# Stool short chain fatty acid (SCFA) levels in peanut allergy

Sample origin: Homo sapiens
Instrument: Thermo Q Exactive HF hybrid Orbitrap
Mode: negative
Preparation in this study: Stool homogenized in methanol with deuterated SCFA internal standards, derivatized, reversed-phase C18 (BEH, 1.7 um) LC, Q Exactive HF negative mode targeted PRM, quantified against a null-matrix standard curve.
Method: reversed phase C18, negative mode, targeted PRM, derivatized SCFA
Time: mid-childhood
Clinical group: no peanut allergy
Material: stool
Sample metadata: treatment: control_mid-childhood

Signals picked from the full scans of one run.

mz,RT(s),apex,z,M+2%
428.0989,567,7.4e3,-,-
249.9194,567,6.9e3,-,-
312.1726,567,5.5e3,-,-
463.0786,567,2.5e4,1,34
277.9146,567,1.2e4,-,-
240.9111,567,9.4e3,-,-
269.9066,567,6.9e3,-,-
209.8336,567,5.2e3,-,-
368.0870,567,1.8e4,-,-
363.0956,567,1.2e4,-,-
182.8996,567,1.1e4,-,-
265.8514,567,9.5e3,-,-
336.0764,567,9.4e3,-,-
196.9466,567,8.8e3,-,-
182.9455,567,7.3e3,-,-
261.0996,567,6.6e3,-,-
191.9315,567,5.8e3,-,-
415.1382,567,3.3e4,1,-
239.0560,567,2.0e4,-,-
339.9124,567,9.0e3,-,-
365.8900,567,7.6e3,-,-
209.9212,567,5.9e3,-,-
298.8878,567,5.5e3,-,-
393.1726,568,1.2e4,-,-
176.8836,568,5.2e3,-,-
187.0972,568,1.8e4,-,-
219.9500,568,1.5e4,-,-
227.1289,568,1.2e4,-,-
337.8896,568,1.2e4,-,-
327.8975,568,7.6e3,-,-
187.1335,568,7.2e3,-,-
204.9564,568,1.9e4,-,-
173.0814,568,1.2e4,-,-
469.9138,568,9.9e3,-,-
321.9044,568,7.7e3,-,-
292.9873,569,1.1e4,-,-
269.0859,569,1.0e4,-,-
174.9259,569,8.8e3,-,-
174.9140,569,2.1e4,-,-
302.0254,569,1.1e4,-,-
303.1165,569,2.4e4,-,-
367.9074,569,1.4e4,-,-
317.9519,570,3.0e4,-,-
337.1004,571,3.0e4,-,-
331.0199,571,2.9e4,-,-
152.0458,571,2.7e4,-,-
254.9170,571,2.5e4,-,-
278.0939,571,2.5e4,-,-
382.0508,571,2.8e4,-,-
323.1557,571,2.8e4,-,-
450.0385,571,2.4e4,-,-
223.1280,571,2.2e4,-,-
286.1265,571,2.2e4,-,-
244.9852,571,2.1e4,-,-
489.1942,572,3.1e4,-,-
434.0284,572,1.9e4,-,-
209.9351,572,1.7e4,-,-
420.9074,572,3.3e4,-,-
346.0428,572,3.3e4,-,-
379.9225,572,2.4e4,-,-
376.0142,573,2.7e4,-,-
174.9970,573,2.1e4,-,-
304.0919,573,3.3e4,-,-
174.9148,573,2.2e4,-,-
235.8625,573,1.5e4,-,-
230.8874,573,1.4e4,-,-
176.8167,573,1.3e4,-,-
352.9200,573,1.2e4,-,-
178.8149,574,1.8e4,-,-
365.9853,574,1.4e4,-,-
281.1376,574,1.9e4,-,-
174.9151,574,2.0e4,-,-
168.0297,574,1.2e4,-,-
199.0021,574,6.4e3,-,-
332.9954,574,9.9e3,-,-
429.1536,574,9.0e3,-,-
215.0098,575,2.4e4,-,-
180.9231,575,1.3e4,-,-
187.1336,575,7.9e3,-,-
171.9465,575,7.0e3,-,-
187.9340,575,6.0e3,-,-
304.1051,575,6.0e3,-,-
427.1017,575,6.0e3,-,-
320.8868,575,1.1e4,-,-
339.9115,575,8.7e3,-,-
202.9607,575,6.2e3,-,-
187.8732,575,5.3e3,-,-
336.1764,575,2.4e4,-,-
308.1568,575,1.3e4,-,-
330.2373,575,6.9e3,-,-
232.9982,575,6.4e3,-,-
444.8920,575,7.6e3,-,-
462.8799,575,6.4e3,-,-
309.8706,575,5.9e3,-,-
191.1074,575,5.3e3,-,-
311.8524,575,5.2e3,-,-
227.1289,576,1.2e4,-,-
415.8674,576,5.9e3,-,-
492.8066,576,5.6e3,-,-
460.8577,576,5.3e3,-,-
323.9388,576,5.2e3,-,-
277.1846,576,2.4e4,-,-
173.1178,576,8.3e3,-,-
242.8754,576,8.2e3,-,-
190.9469,577,1.6e4,-,-
254.9213,577,5.9e3,-,-
323.9009,577,5.9e3,-,-
389.8924,577,6.4e3,-,-
316.8878,577,5.7e3,-,-
151.0393,577,1.3e4,-,-
181.0158,577,9.8e3,-,-
172.9820,577,5.6e3,-,-
252.9241,577,3.1e4,-,-
174.9967,577,1.9e4,-,-
219.9312,577,6.0e3,-,-
272.9447,577,5.8e3,-,-
292.8708,577,5.7e3,-,-
388.8794,577,5.1e3,-,-
339.9114,578,8.7e3,-,-
155.0307,578,7.2e3,-,-
171.9802,578,1.3e4,-,-
307.1054,578,9.9e3,-,-
318.0624,578,8.0e3,-,-
174.9149,579,1.9e4,-,-
239.0583,579,1.2e4,-,-
471.2200,579,5.6e3,-,-
261.0996,579,1.0e4,-,-
207.8778,579,5.1e3,-,-
365.8898,579,6.8e3,-,-
162.8928,579,6.4e3,-,-
173.9441,579,5.2e3,-,-
438.2799,579,1.7e4,-,-
196.9465,579,6.9e3,-,-
174.9155,580,1.4e4,-,-
339.9115,580,9.6e3,-,-
322.9048,580,6.4e3,-,-
191.9314,580,6.3e3,-,-
301.9348,580,5.4e3,-,-
225.9157,580,7.2e3,-,-
388.8797,580,6.1e3,-,-
290.9496,580,5.5e3,-,-
348.8598,580,5.4e3,-,-
226.9974,581,3.3e4,-,-
372.0958,581,7.9e3,-,-
355.1057,581,6.7e3,-,-
404.1634,581,6.5e3,-,-
440.1334,582,1.4e4,-,-
381.0888,582,7.8e3,-,-
290.8739,582,6.0e3,-,-
336.1573,582,5.7e3,-,-
476.1101,582,5.3e3,-,-
315.0742,582,2.1e4,-,-
355.8559,582,6.9e3,-,-
199.8990,583,8.3e3,-,-
181.0162,583,1.0e4,-,-
402.1476,583,6.9e3,-,-
360.9750,583,5.4e3,-,-
174.9968,583,2.2e4,-,-
235.9909,583,1.4e4,-,-
239.0150,583,5.5e3,-,-
363.8765,584,5.6e3,-,-
308.9076,584,5.3e3,-,-
309.8706,584,5.2e3,-,-
222.0885,584,1.6e4,-,-
157.0863,584,6.0e3,-,-
243.0112,584,5.9e3,-,-
275.9066,584,5.5e3,-,-
207.9846,584,5.7e3,-,-
431.2296,584,8.4e3,-,-
222.8859,584,6.1e3,-,-
401.8833,584,5.3e3,-,-
215.0097,585,3.0e4,-,-
228.0183,585,8.2e3,-,-
249.9051,585,6.3e3,-,-
306.0348,585,5.9e3,-,-
249.9195,585,5.8e3,-,-
364.8785,585,5.5e3,-,-
171.0195,585,5.2e3,-,-
311.8524,585,5.1e3,-,-
496.2312,586,1.1e4,-,-
199.8990,586,8.7e3,-,-
411.8555,586,5.8e3,-,-
345.8648,586,5.6e3,-,-
354.8965,586,5.4e3,-,-
360.1734,586,2.3e4,-,-
348.8598,586,5.5e3,-,-
391.8976,586,5.3e3,-,-
486.2024,586,6.4e3,-,-
183.9127,586,5.6e3,-,-
248.8873,587,5.9e3,-,-
285.0482,587,8.3e3,-,-
361.1768,587,5.4e3,-,-
168.9197,587,5.4e3,-,-
392.8471,588,5.1e3,-,-
415.8674,588,5.5e3,-,-
235.9912,588,1.1e4,-,-
355.1419,588,1.8e4,-,-
164.8969,588,5.1e3,-,-
235.8617,589,1.3e4,-,-
174.9954,589,1.1e4,-,-
